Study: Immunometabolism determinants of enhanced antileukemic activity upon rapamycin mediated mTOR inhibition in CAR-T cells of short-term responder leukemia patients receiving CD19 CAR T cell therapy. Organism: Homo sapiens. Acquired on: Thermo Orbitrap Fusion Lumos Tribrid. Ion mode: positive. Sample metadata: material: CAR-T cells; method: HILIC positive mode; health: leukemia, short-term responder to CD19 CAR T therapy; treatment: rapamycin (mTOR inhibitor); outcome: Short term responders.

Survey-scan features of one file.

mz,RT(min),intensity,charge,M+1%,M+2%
446.251,1.18,1.3e6,-,-,-
556.441,1.18,1.1e6,-,-,-
171.149,1.18,1.0e6,-,-,-
614.483,1.18,8.6e5,-,-,-
175.015,1.18,8.1e5,-,-,-
267.180,1.18,7.6e5,-,-,-
214.180,1.18,4.9e5,-,-,-
450.379,1.19,1.3e6,-,-,-
385.274,1.19,9.5e5,-,-,-
822.637,1.19,9.4e5,-,-,-
108.081,1.19,6.3e5,-,-,-
277.191,1.19,3.1e5,-,-,-
251.185,1.19,3.1e5,-,-,-
820.621,1.20,1.5e6,1,62,-
742.575,1.20,1.0e6,1,48,-
178.289,1.20,9.4e5,-,-,-
790.576,1.20,9.1e5,-,-,-
860.614,1.20,8.5e5,-,-,-
830.568,1.20,7.9e5,-,-,-
822.598,1.20,7.4e5,-,-,-
363.290,1.20,7.4e5,-,-,-
858.600,1.20,7.1e5,-,-,-
87.511,1.20,6.8e5,-,-,-
361.274,1.20,6.0e5,-,-,-
86.952,1.20,5.8e5,-,-,-
178.286,1.21,1.4e6,-,-,-
84.511,1.21,1.1e6,-,-,-
87.400,1.21,1.0e6,-,-,-
780.588,1.21,1.0e6,1,70,-
774.543,1.21,1.0e6,1,53,-
605.551,1.21,1.0e6,-,-,-
798.597,1.21,9.7e5,1,57,-
603.535,1.21,9.6e5,1,57,-
722.512,1.21,8.1e5,-,-,-
738.543,1.21,8.0e5,-,-,-
700.572,1.21,7.7e5,-,-,-
90.067,1.21,6.9e5,-,-,-
387.289,1.21,6.1e5,-,-,-
413.254,1.21,5.2e5,-,-,-
754.536,1.21,5.2e5,-,-,-
84.622,1.21,4.8e5,-,-,-
688.524,1.21,4.4e5,-,-,-
125.000,1.21,3.3e5,-,-,-
87.176,1.21,3.0e5,-,-,-
764.522,1.22,1.1e6,1,53,-
627.535,1.22,1.1e6,-,-,-
704.522,1.22,9.7e5,1,55,-
790.537,1.22,9.7e5,1,60,-
84.621,1.22,9.5e5,-,-,-
755.577,1.22,7.2e5,-,-,-
712.527,1.22,6.5e5,-,-,-
81.395,1.22,6.2e5,-,-,-
84.285,1.22,4.8e5,-,-,-
87.513,1.22,3.2e5,-,-,-
730.538,1.23,1.4e6,-,-,-
740.522,1.23,1.4e6,1,52,-
756.553,1.23,1.2e6,1,71,-
209.138,1.23,1.1e6,-,-,-
742.537,1.23,1.0e6,-,-,-
730.574,1.23,1.0e6,1,54,-
81.045,1.23,9.1e5,-,-,-
700.527,1.23,7.2e5,-,-,-
583.509,1.23,6.7e5,-,-,-
611.540,1.23,4.3e5,-,-,-
714.542,1.23,4.1e5,-,-,-
326.378,1.23,4.0e5,-,-,-
740.557,1.23,4.0e5,-,-,-
664.527,1.24,1.5e6,1,37,-
728.558,1.24,9.4e5,-,-,-
360.363,1.24,8.0e5,-,-,-
98.984,1.24,7.3e5,-,-,-
716.523,1.24,7.1e5,1,64,-
678.506,1.24,6.9e5,-,-,-
364.261,1.24,5.0e5,-,-,-
81.619,1.24,3.8e5,-,-,-
674.512,1.25,6.1e5,-,-,-
690.507,1.25,5.1e5,-,-,-
476.306,1.25,3.2e5,-,-,-
298.347,1.25,2.9e5,-,-,-
224.176,1.25,2.7e5,-,-,-
368.425,1.26,9.8e5,-,-,-
818.639,1.26,9.0e5,1,47,-
312.363,1.26,4.6e5,-,-,-
388.254,1.27,4.9e5,-,-,-
520.333,1.27,3.3e5,-,-,-
400.379,1.28,1.5e6,1,32,-
372.347,1.28,1.2e6,1,30,-
473.265,1.28,1.1e6,-,-,-
239.149,1.28,7.2e5,-,-,-
97.076,1.28,6.7e5,-,-,-
356.352,1.28,5.9e5,-,-,-
179.035,1.28,5.7e5,-,-,-
242.284,1.28,5.4e5,-,-,-
445.246,1.28,5.4e5,-,-,-
200.237,1.28,3.7e5,-,-,-
432.280,1.28,3.6e5,-,-,-
414.249,1.28,3.3e5,-,-,-
103.075,1.28,2.8e5,-,-,-
272.186,1.28,2.4e5,-,-,-
223.154,1.28,1.6e5,-,-,-
165.051,1.28,1.5e5,-,-,-
787.668,1.29,8.2e5,1,37,-
290.269,1.29,8.0e5,-,-,-
695.358,1.29,4.6e5,1,38,-
118.123,1.29,3.9e5,-,-,-
258.279,1.29,3.1e5,-,-,-
140.002,1.29,2.2e5,-,-,-
90.409,1.29,1.9e5,-,-,-
153.139,1.29,1.8e5,-,-,-
139.123,1.30,1.4e6,-,-,-
799.668,1.30,7.5e5,1,48,-
304.300,1.30,6.9e5,1,25,-
284.331,1.30,5.6e5,-,-,-
274.274,1.30,5.5e5,-,-,-
277.191,1.30,5.3e5,-,-,-
95.060,1.30,5.0e5,-,-,-
344.228,1.30,3.9e5,-,-,-
196.144,1.30,3.7e5,-,-,-
162.009,1.30,3.7e5,-,-,-
638.308,1.30,3.6e5,-,-,-
239.079,1.30,3.6e5,-,-,-
300.202,1.30,3.1e5,-,-,-
283.175,1.30,3.0e5,-,-,-
181.033,1.30,2.4e5,-,-,-
243.020,1.30,2.4e5,-,-,-
412.321,1.30,2.4e5,-,-,-
293.222,1.30,1.7e5,-,-,-
186.993,1.30,1.5e5,-,-,-
785.653,1.31,1.0e6,1,47,-
157.170,1.31,4.5e5,-,-,-
759.636,1.31,4.5e5,-,-,-
757.621,1.31,3.3e5,-,-,-
213.113,1.31,2.4e5,-,-,-
402.270,1.31,1.9e5,-,-,-
164.007,1.31,1.8e5,-,-,-
101.107,1.31,1.8e5,-,-,-
181.170,1.31,1.7e5,-,-,-
262.238,1.31,1.5e5,-,-,-
729.590,1.32,5.9e5,-,-,-
254.248,1.32,4.8e5,-,-,-
230.248,1.32,4.4e5,-,-,-
182.139,1.32,1.9e5,-,-,-
783.637,1.32,1.5e5,-,-,-
165.112,1.33,1.0e6,-,-,-
191.154,1.33,4.2e5,-,-,-
677.558,1.33,4.0e5,-,-,-
266.925,1.33,3.8e5,-,-,-
78.176,1.33,3.5e5,-,-,-
111.092,1.33,3.1e5,-,-,-
86.096,1.33,3.0e5,-,-,-
536.165,1.33,2.3e5,-,-,-
327.201,1.33,1.6e5,-,-,-
87.044,1.33,1.4e5,-,-,-
140.126,1.33,1.3e5,-,-,-
103.125,1.33,1.3e5,-,-,-
120.081,1.33,1.3e5,-,-,-
701.559,1.34,1.4e6,-,-,-
78.175,1.34,7.3e5,-,-,-
717.590,1.34,7.3e5,-,-,-
156.113,1.34,6.0e5,-,-,-
214.253,1.34,4.4e5,-,-,-
185.959,1.34,3.1e5,-,-,-
78.286,1.34,2.8e5,-,-,-
268.923,1.34,2.4e5,-,-,-
185.077,1.34,1.5e5,-,-,-
246.243,1.34,1.4e5,-,-,-
316.321,1.35,9.4e5,1,26,-
198.053,1.35,8.1e5,-,-,-
675.543,1.35,6.6e5,1,36,-
689.559,1.35,4.9e5,-,-,-
109.076,1.35,3.2e5,-,-,-
358.368,1.35,2.5e5,-,-,-
78.288,1.35,1.7e5,-,-,-
730.596,1.35,1.7e5,-,-,-
183.149,1.35,1.4e5,-,-,-
102.131,1.36,4.3e5,-,-,-
339.185,1.36,2.0e5,-,-,-
240.232,1.36,1.7e5,-,-,-
101.071,1.36,1.2e5,-,-,-
288.290,1.37,1.5e6,1,18,-
100.076,1.37,6.3e5,-,-,-
138.091,1.37,6.0e5,-,-,-
74.060,1.37,5.1e5,-,-,-
202.086,1.37,3.6e5,-,-,-
399.251,1.37,2.4e5,-,-,-
174.149,1.37,1.7e5,-,-,-
172.097,1.37,1.4e5,-,-,-
200.201,1.37,1.3e5,-,-,-
167.154,1.37,1.3e5,-,-,-
100.112,1.37,1.2e5,-,-,-
172.133,1.38,5.8e5,-,-,-
219.113,1.38,5.7e5,-,-,-
190.144,1.38,2.7e5,-,-,-
156.138,1.38,2.3e5,-,-,-
146.118,1.38,2.2e5,-,-,-
160.076,1.38,1.5e5,-,-,-
205.170,1.38,1.5e5,-,-,-
81.070,1.38,1.4e5,-,-,-
110.021,1.38,1.2e5,-,-,-
121.966,1.39,1.4e6,-,-,-
220.170,1.39,2.1e5,-,-,-
565.566,1.39,1.2e5,-,-,-
144.975,1.40,2.5e5,-,-,-
128.107,1.40,1.6e5,-,-,-
212.149,1.40,1.4e5,-,-,-
116.107,1.41,3.2e5,-,-,-
380.228,1.41,1.2e5,-,-,-
81.045,1.42,7.5e5,-,-,-
81.017,1.43,6.3e5,-,-,-
454.426,1.43,3.6e5,1,40,-
526.431,1.43,2.0e5,-,-,-
531.408,1.43,1.7e5,-,-,-
426.394,1.43,1.7e5,-,-,-
137.065,1.43,1.6e5,-,-,-
452.395,1.43,1.4e5,-,-,-
704.522,1.43,1.2e5,-,-,-
429.089,1.44,1.7e5,-,-,-
356.070,1.44,1.5e5,-,-,-
512.415,1.44,1.4e5,-,-,-
554.176,1.45,2.1e5,-,-,-
121.966,1.46,1.3e6,-,-,-
257.303,1.46,1.2e5,-,-,-
336.202,1.47,1.8e5,-,-,-
103.131,1.48,1.4e6,-,-,-
438.379,1.48,2.6e5,-,-,-
217.105,1.48,2.3e5,-,-,-
703.214,1.48,1.3e5,-,-,-
139.123,1.49,8.4e5,-,-,-
628.195,1.49,2.2e5,-,-,-
123.092,1.49,1.2e5,-,-,-
655.315,1.50,1.7e5,-,-,-
732.610,1.50,1.1e5,-,-,-
665.460,1.51,1.4e5,-,-,-
97.076,1.52,7.3e5,-,-,-
103.955,1.53,1.3e6,-,-,-
74.060,1.53,4.3e5,-,-,-
496.421,1.53,1.3e5,-,-,-
121.966,1.54,1.3e6,-,-,-
105.954,1.54,6.3e5,-,-,-
144.985,1.54,4.3e5,-,-,-
144.975,1.56,2.3e5,-,-,-
330.264,1.56,2.2e5,-,-,-
121.084,1.57,2.0e5,-,-,-
292.227,1.57,1.2e5,-,-,-
354.337,1.57,1.2e5,-,-,-
100.076,1.57,5.6e5,-,-,-
279.093,1.57,3.0e5,-,-,-
321.315,1.57,1.3e5,-,-,-
123.964,1.59,6.5e5,-,-,-
144.988,1.59,5.4e5,-,-,-
144.989,1.59,4.6e5,-,-,-
355.070,1.59,4.5e5,-,-,-
294.207,1.59,4.1e5,1,25,-
146.987,1.59,2.6e5,-,-,-
81.017,1.60,1.0e6,-,-,-
166.097,1.60,9.9e5,-,-,-
165.113,1.60,8.0e5,-,-,-
105.954,1.60,7.2e5,-,-,-
123.080,1.60,6.6e5,-,-,-
371.101,1.60,5.8e5,-,-,-
311.186,1.60,3.5e5,-,-,-
109.101,1.60,2.4e5,-,-,-
290.160,1.60,2.0e5,-,-,-
113.071,1.60,2.0e5,-,-,-
410.239,1.60,1.4e5,-,-,-
127.123,1.60,1.3e5,-,-,-
251.185,1.61,2.4e5,-,-,-
270.243,1.61,1.3e5,-,-,-
570.458,1.61,1.2e5,-,-,-
311.205,1.61,1.2e5,-,-,-
81.045,1.62,7.1e5,-,-,-
97.065,1.62,4.0e5,-,-,-
208.170,1.62,3.5e5,-,-,-
95.085,1.62,3.0e5,-,-,-
223.064,1.62,2.5e5,-,-,-
702.213,1.62,1.6e5,-,-,-
328.234,1.62,1.3e5,-,-,-
385.274,1.63,3.7e5,1,40,-
550.628,1.63,3.1e5,-,-,-
430.301,1.63,2.0e5,-,-,-
373.098,1.63,1.5e5,-,-,-
474.327,1.64,1.7e5,-,-,-
212.128,1.64,1.5e5,-,-,-
387.289,1.65,2.0e5,-,-,-
254.212,1.65,1.6e5,-,-,-
272.222,1.65,1.6e5,-,-,-
629.196,1.65,1.3e5,1,62,-
212.165,1.66,1.9e5,-,-,-
518.353,1.66,1.7e5,-,-,-
361.274,1.66,1.4e5,-,-,-
230.175,1.66,1.2e5,-,-,-
378.212,1.66,1.2e5,-,-,-
198.149,1.67,2.5e5,-,-,-
372.259,1.67,2.1e5,-,-,-
690.542,1.67,1.7e5,-,-,-
340.293,1.67,1.7e5,-,-,-
389.305,1.67,1.4e5,-,-,-
776.558,1.67,1.2e5,-,-,-
447.201,1.67,1.2e5,-,-,-
692.559,1.68,2.4e5,1,52,-
429.191,1.68,2.0e5,-,-,-
363.289,1.68,1.8e5,-,-,-
811.669,1.68,1.2e5,-,-,-
416.286,1.69,1.6e5,-,-,-
121.966,1.70,1.5e6,-,-,-
179.118,1.70,3.0e5,-,-,-
796.584,1.71,1.2e5,-,-,-
402.358,1.72,1.3e5,-,-,-
97.040,1.73,2.1e5,-,-,-
146.983,1.75,1.4e5,-,-,-
121.966,1.76,1.2e6,-,-,-
81.045,1.76,7.3e5,-,-,-
460.312,1.76,1.5e5,-,-,-
337.274,1.76,1.4e5,-,-,-
339.289,1.77,6.1e5,-,-,-
80.021,1.77,4.3e5,-,-,-
157.035,1.78,1.5e5,-,-,-
707.541,1.79,4.8e5,1,29,-
102.133,1.79,2.0e5,-,-,-
265.991,1.79,1.2e5,-,-,-
289.007,1.80,4.7e5,1,24,-
706.591,1.80,2.2e5,-,-,-
247.981,1.80,2.1e5,-,-,-
504.338,1.80,1.2e5,-,-,-
251.975,1.81,2.2e5,-,-,-
80.049,1.82,3.8e5,-,-,-
89.071,1.82,2.0e5,-,-,-
81.017,1.83,1.4e6,-,-,-
217.105,1.83,5.2e5,-,-,-
212.149,1.83,1.9e5,-,-,-
304.300,1.83,1.4e5,-,-,-
198.185,1.83,2.6e5,-,-,-
358.244,1.83,1.8e5,-,-,-
299.149,1.83,1.7e5,-,-,-
721.557,1.83,1.5e5,-,-,-
266.173,1.83,1.4e5,-,-,-
173.078,1.84,1.1e6,-,-,-
168.123,1.84,1.1e6,-,-,-
89.060,1.84,6.5e5,-,-,-
394.155,1.84,2.4e5,-,-,-
372.102,1.84,2.2e5,-,-,-
155.107,1.84,1.2e5,-,-,-
139.123,1.85,8.7e5,-,-,-
133.086,1.85,3.0e5,-,-,-
280.191,1.85,1.3e5,-,-,-
209.154,1.86,1.6e5,-,-,-
200.128,1.86,1.4e5,-,-,-
231.124,1.86,1.3e5,-,-,-
284.331,1.86,1.2e5,-,-,-
102.130,1.87,4.9e5,-,-,-
96.044,1.87,2.1e5,-,-,-
507.301,1.87,1.2e5,-,-,-
124.052,1.88,7.3e5,-,-,-
100.076,1.88,6.6e5,-,-,-
164.007,1.88,1.3e5,-,-,-
548.327,1.88,1.2e5,-,-,-
80.049,1.89,1.2e6,-,-,-
119.060,1.89,4.8e5,-,-,-
701.559,1.89,3.7e5,-,-,-
157.076,1.89,1.5e5,-,-,-
79.042,1.90,1.6e5,-,-,-
402.270,1.90,1.4e5,-,-,-
689.559,1.91,1.7e5,-,-,-
256.176,1.91,1.5e5,-,-,-
664.527,1.91,1.4e5,-,-,-
81.045,1.92,6.5e5,-,-,-
102.132,1.92,3.6e5,-,-,-
152.107,1.92,1.4e5,-,-,-
100.076,1.93,5.9e5,-,-,-
219.077,1.94,1.8e5,-,-,-
693.562,1.94,1.3e5,-,-,-
124.059,1.95,8.2e5,-,-,-
239.149,1.95,5.1e5,1,16,-
717.590,1.96,1.5e5,-,-,-
218.212,1.96,1.5e5,-,-,-
754.571,1.96,1.2e5,-,-,-
146.060,1.97,2.9e5,-,-,-
504.040,1.97,1.2e5,-,-,-
97.076,1.99,6.0e5,-,-,-
300.202,1.99,2.2e5,-,-,-
230.175,1.99,2.1e5,-,-,-
453.369,1.99,1.4e5,-,-,-
121.966,2.00,1.4e6,-,-,-
212.165,2.00,3.3e5,-,-,-
283.175,2.00,2.5e5,-,-,-
794.567,2.00,1.2e5,-,-,-
230.004,2.01,2.3e5,-,-,-
211.997,2.01,1.3e5,-,-,-
81.045,2.03,5.9e5,-,-,-
792.670,2.03,1.6e5,-,-,-
810.681,2.04,3.4e5,1,57,-
178.289,2.04,1.5e5,-,-,-
203.220,2.04,1.2e5,-,-,-
144.985,2.05,3.7e5,-,-,-
140.126,2.05,1.2e5,-,-,-
121.966,2.06,1.4e6,-,-,-
144.989,2.06,3.6e5,-,-,-
179.035,2.06,2.8e5,-,-,-
144.975,2.06,2.7e5,-,-,-
106.086,2.07,3.1e5,-,-,-
